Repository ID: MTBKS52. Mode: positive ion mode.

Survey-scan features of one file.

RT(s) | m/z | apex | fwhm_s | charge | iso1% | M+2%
253 | 612.171 | 2.5e1 | 4 | - | - | -
253 | 177.113 | 1.8e1 | 3 | - | - | -
253 | 758.207 | 1.4e1 | 6 | - | - | -
253 | 186.961 | 2.9e1 | 4 | - | - | -
254 | 111.981 | 1.6e1 | 7 | - | - | -
255 | 113.967 | 5.1e1 | 7 | - | - | -
255 | 610.265 | 2.9e1 | 5 | - | - | -
255 | 450.103 | 1.5e1 | 3 | - | - | -
255 | 130.966 | 4.1e1 | 3 | - | - | -
255 | 186.956 | 3.4e1 | 5 | - | - | -
255 | 757.215 | 2.9e1 | 3 | - | - | -
256 | 237.193 | 5.9e1 | 3 | - | - | -
256 | 787.217 | 1.4e1 | 3 | - | - | -
257 | 612.166 | 2.1e1 | 3 | - | - | -
257 | 1240.259 | 1.7e1 | 4 | - | - | -
258 | 1211.300 | 6.7e1 | 2 | 1 | 59 | -
258 | 1245.256 | 3.4e1 | 3 | - | - | -
258 | 435.218 | 1.7e1 | 4 | - | - | -
258 | 633.120 | 3.7e1 | 5 | - | - | -
258 | 619.139 | 2.8e1 | 5 | - | - | -
258 | 325.041 | 2.1e1 | 4 | - | - | -
259 | 653.080 | 1.6e1 | 4 | - | - | -
260 | 338.092 | 1.4e1 | 3 | - | - | -
260 | 158.002 | 1.5e1 | 8 | - | - | -
260 | 112.018 | 1.5e1 | 6 | - | - | -
261 | 787.235 | 2.0e1 | 4 | - | - | -
261 | 141.963 | 3.3e1 | 5 | - | - | -
262 | 113.965 | 4.8e1 | 7 | - | - | -
263 | 452.224 | 1.4e1 | 2 | - | - | -
263 | 105.034 | 7.9e1 | 3 | - | - | -
263 | 141.960 | 3.4e1 | 5 | - | - | -
263 | 339.081 | 1.8e1 | 3 | - | - | -
263 | 112.958 | 1.2e1 | 5 | - | - | -
264 | 427.030 | 3.4e1 | 2 | - | - | -
264 | 449.101 | 1.7e1 | 4 | - | - | -
264 | 111.986 | 1.5e1 | 5 | - | - | -
264 | 202.090 | 3.3e1 | 5 | - | - | -
265 | 809.182 | 5.4e1 | 5 | - | - | -
265 | 623.123 | 2.4e1 | 3 | - | - | -
265 | 755.188 | 2.2e1 | 3 | - | - | -
265 | 177.052 | 1.7e1 | 5 | - | - | -
265 | 840.130 | 4.4e1 | 4 | - | - | -
266 | 1302.265 | 7.1e1 | 3 | - | - | -
266 | 340.048 | 2.5e1 | 3 | - | - | -
266 | 484.267 | 1.3e1 | 5 | - | - | -
266 | 1303.250 | 8.0e1 | 4 | - | - | -
266 | 841.128 | 5.8e1 | 4 | - | - | -
266 | 801.191 | 5.5e1 | 4 | - | - | -
266 | 628.635 | 3.2e1 | 4 | - | - | -
266 | 803.201 | 2.2e1 | 5 | - | - | -
266 | 842.113 | 2.0e1 | 5 | - | - | -
266 | 724.095 | 1.4e1 | 4 | - | - | -
266 | 768.100 | 1.2e1 | 5 | - | - | -
267 | 649.145 | 1.8e1 | 2 | - | - | -
267 | 559.055 | 2.1e1 | 5 | - | - | -
267 | 111.982 | 2.0e1 | 6 | - | - | -
268 | 186.960 | 3.3e1 | 6 | - | - | -
269 | 611.156 | 4.9e1 | 8 | - | - | -
269 | 155.037 | 2.0e1 | 5 | - | - | -
269 | 581.174 | 2.6e1 | 3 | - | - | -
269 | 171.994 | 1.5e1 | 3 | - | - | -
270 | 736.749 | 2.6e1 | 3 | - | - | -
271 | 737.415 | 1.7e1 | 4 | - | - | -
272 | 682.138 | 5.8e1 | 3 | - | - | -
272 | 463.114 | 1.3e1 | 3 | - | - | -
273 | 279.172 | 8.0e1 | 3 | - | - | -
273 | 158.006 | 1.3e1 | 6 | - | - | -
274 | 112.961 | 1.3e1 | 4 | - | - | -
274 | 593.166 | 4.3e1 | 6 | - | - | -
275 | 141.959 | 4.1e1 | 9 | - | - | -
275 | 186.956 | 3.3e1 | 12 | - | - | -
275 | 112.018 | 2.3e1 | 3 | - | - | -
275 | 654.147 | 1.8e1 | 4 | - | - | -
275 | 773.190 | 1.4e1 | 5 | - | - | -
275 | 810.126 | 4.7e1 | 5 | - | - | -
276 | 840.112 | 2.7e1 | 3 | - | - | -
276 | 623.219 | 2.3e1 | 2 | - | - | -
276 | 791.173 | 1.8e1 | 3 | - | - | -
276 | 111.983 | 1.6e1 | 12 | - | - | -
277 | 841.146 | 2.8e1 | 3 | - | - | -
277 | 421.063 | 1.7e1 | 3 | - | - | -
278 | 113.965 | 5.6e1 | 13 | - | - | -
278 | 163.133 | 6.5e1 | 3 | 1 | 12 | -
278 | 370.244 | 4.7e1 | 4 | - | - | -
278 | 107.071 | 2.0e1 | 3 | - | - | -
279 | 348.179 | 3.3e1 | 2 | - | - | -
280 | 625.173 | 5.3e1 | 5 | - | - | -
280 | 520.193 | 2.6e1 | 3 | - | - | -
280 | 409.128 | 1.2e1 | 3 | - | - | -
280 | 341.141 | 3.4e1 | 5 | - | - | -
280 | 763.105 | 2.6e1 | 4 | - | - | -
280 | 691.145 | 2.2e1 | 4 | - | - | -
281 | 668.160 | 2.6e1 | 5 | - | - | -
281 | 141.958 | 3.8e1 | 5 | - | - | -
282 | 141.962 | 3.3e1 | 8 | - | - | -
282 | 344.251 | 1.4e1 | 4 | - | - | -
282 | 578.150 | 1.8e1 | 4 | - | - | -
282 | 540.254 | 1.5e1 | 3 | - | - | -
285 | 548.030 | 3.4e1 | 3 | - | - | -
285 | 950.132 | 2.9e1 | 3 | - | - | -
